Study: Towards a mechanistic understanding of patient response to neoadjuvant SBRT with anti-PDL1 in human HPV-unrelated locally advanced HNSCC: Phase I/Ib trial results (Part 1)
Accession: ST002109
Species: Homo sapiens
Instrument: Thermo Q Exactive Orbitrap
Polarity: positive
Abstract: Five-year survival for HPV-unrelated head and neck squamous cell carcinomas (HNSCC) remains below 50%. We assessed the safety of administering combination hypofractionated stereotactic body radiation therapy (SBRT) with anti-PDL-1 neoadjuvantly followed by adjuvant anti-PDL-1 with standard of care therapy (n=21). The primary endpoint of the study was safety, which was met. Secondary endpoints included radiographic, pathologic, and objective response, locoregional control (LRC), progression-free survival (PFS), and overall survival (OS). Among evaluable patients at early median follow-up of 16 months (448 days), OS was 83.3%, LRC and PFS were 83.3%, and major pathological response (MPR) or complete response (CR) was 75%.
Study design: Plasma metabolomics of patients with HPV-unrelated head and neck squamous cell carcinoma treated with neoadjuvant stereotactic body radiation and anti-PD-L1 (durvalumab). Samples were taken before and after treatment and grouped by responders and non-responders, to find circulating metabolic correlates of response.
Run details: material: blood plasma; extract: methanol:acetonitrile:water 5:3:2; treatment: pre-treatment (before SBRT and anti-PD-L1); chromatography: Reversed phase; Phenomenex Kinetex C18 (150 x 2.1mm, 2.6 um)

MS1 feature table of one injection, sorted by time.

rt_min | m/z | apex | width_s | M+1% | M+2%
4.72 | 521.117 | 3.2e4 | 10 | - | -
4.75 | 71.030 | 2.6e4 | 3 | - | -
4.76 | 109.065 | 2.7e4 | 11 | - | -
4.76 | 201.076 | 2.7e4 | 4 | - | -
4.77 | 131.930 | 3.1e4 | 9 | - | -
4.77 | 174.034 | 2.9e4 | 9 | - | -
4.77 | 150.077 | 2.9e4 | 9 | - | -
4.77 | 97.515 | 2.9e4 | 6 | - | -
4.77 | 176.030 | 2.6e4 | 3 | - | -
4.77 | 83.038 | 2.5e4 | 9 | - | -
4.77 | 103.087 | 3.3e4 | 11 | - | -
4.77 | 182.058 | 3.0e4 | 5 | - | -
4.77 | 128.062 | 2.9e4 | 5 | - | -
4.77 | 179.091 | 2.7e4 | 4 | - | -
4.77 | 116.002 | 2.3e4 | 6 | - | -
4.78 | 127.075 | 6.7e4 | 7 | - | -
4.78 | 111.969 | 3.1e4 | 12 | - | -
4.78 | 357.066 | 3.1e4 | 21 | - | -
4.78 | 141.983 | 3.1e4 | 5 | - | -
4.78 | 139.982 | 2.9e4 | 7 | - | -
4.78 | 353.026 | 2.7e4 | 3 | - | -
4.78 | 202.107 | 2.6e4 | 7 | - | -
4.78 | 171.076 | 2.3e4 | 15 | - | -
4.78 | 112.967 | 2.2e4 | 4 | - | -
4.79 | 539.145 | 3.3e4 | 7 | - | -
4.79 | 482.153 | 3.3e4 | 7 | - | -
4.79 | 132.004 | 2.6e4 | 5 | - | -
4.79 | 269.107 | 2.5e4 | 7 | - | -
4.79 | 216.018 | 2.5e4 | 6 | - | -
4.79 | 120.066 | 2.4e4 | 5 | - | -
4.79 | 211.133 | 2.3e4 | 8 | - | -
4.79 | 100.012 | 2.7e4 | 6 | - | -
4.80 | 429.088 | 3.2e4 | 15 | - | -
4.80 | 125.003 | 2.5e4 | 4 | - | -
4.80 | 224.128 | 2.2e4 | 4 | - | -
4.81 | 133.050 | 2.2e4 | 3 | - | -
4.82 | 150.027 | 3.0e4 | 7 | - | -
4.83 | 127.075 | 7.1e4 | 2 | - | -
4.83 | 211.169 | 2.8e4 | 13 | - | -
4.83 | 111.541 | 2.5e4 | 3 | - | -
4.83 | 179.106 | 2.5e4 | 5 | - | -
4.83 | 174.128 | 2.4e4 | 4 | - | -
4.83 | 174.076 | 2.3e4 | 3 | - | -
4.84 | 83.537 | 3.5e4 | 5 | - | -
4.84 | 180.087 | 3.1e4 | 12 | - | -
4.84 | 595.135 | 3.0e4 | 18 | - | -
4.84 | 165.983 | 2.4e4 | 3 | - | -
4.85 | 139.039 | 2.6e4 | 2 | - | -
4.85 | 137.132 | 2.4e4 | 6 | - | -
4.85 | 112.076 | 2.3e5 | 2 | - | -
4.85 | 96.045 | 2.1e5 | 2 | - | -
4.85 | 124.076 | 1.6e5 | 2 | - | -
4.85 | 122.060 | 1.4e5 | 2 | - | -
4.85 | 109.029 | 1.3e5 | 2 | - | -
4.85 | 140.070 | 1.3e5 | 2 | - | -
4.85 | 138.091 | 1.1e5 | 2 | - | -
4.85 | 145.040 | 7.3e4 | 1 | - | -
4.85 | 112.067 | 7.3e4 | 2 | - | -
4.85 | 116.043 | 3.5e4 | 7 | - | -
4.85 | 151.086 | 3.5e4 | 4 | - | -
4.85 | 113.096 | 3.4e4 | 15 | - | -
4.85 | 95.050 | 2.9e4 | 3 | - | -
4.85 | 221.117 | 2.4e4 | 3 | - | -
4.85 | 169.097 | 2.3e4 | 3 | - | -
4.87 | 186.112 | 2.5e4 | 3 | - | -
4.89 | 99.014 | 3.1e4 | 5 | - | -
4.89 | 199.096 | 2.8e4 | 5 | - | -
4.89 | 183.065 | 2.7e4 | 7 | - | -
4.89 | 332.206 | 3.9e4 | 3 | - | -
4.89 | 156.077 | 3.5e4 | 38 | - | -
4.89 | 429.088 | 3.3e4 | 3 | - | -
4.89 | 174.034 | 3.2e4 | 4 | - | -
4.89 | 183.989 | 3.0e4 | 11 | - | -
4.89 | 199.069 | 3.0e4 | 4 | - | -
4.89 | 263.087 | 3.0e4 | 5 | - | -
4.89 | 168.016 | 3.0e4 | 4 | - | -
4.89 | 76.076 | 3.0e4 | 2 | - | -
4.89 | 113.108 | 2.8e4 | 3 | - | -
4.89 | 108.518 | 2.7e4 | 7 | - | -
4.89 | 193.122 | 2.6e4 | 7 | - | -
4.89 | 141.102 | 2.4e4 | 3 | - | -
4.89 | 354.012 | 2.3e4 | 5 | - | -
4.92 | 69.071 | 2.4e4 | 10 | - | -
4.93 | 108.081 | 2.8e4 | 4 | - | -
4.93 | 117.960 | 2.5e4 | 7 | - | -
4.93 | 182.962 | 2.5e4 | 7 | - | -
4.93 | 130.017 | 2.5e4 | 4 | - | -
4.93 | 241.104 | 2.3e4 | 4 | - | -
4.93 | 119.086 | 2.2e4 | 3 | - | -
4.94 | 179.106 | 2.7e4 | 3 | - | -
4.97 | 95.050 | 2.1e4 | 2 | - | -
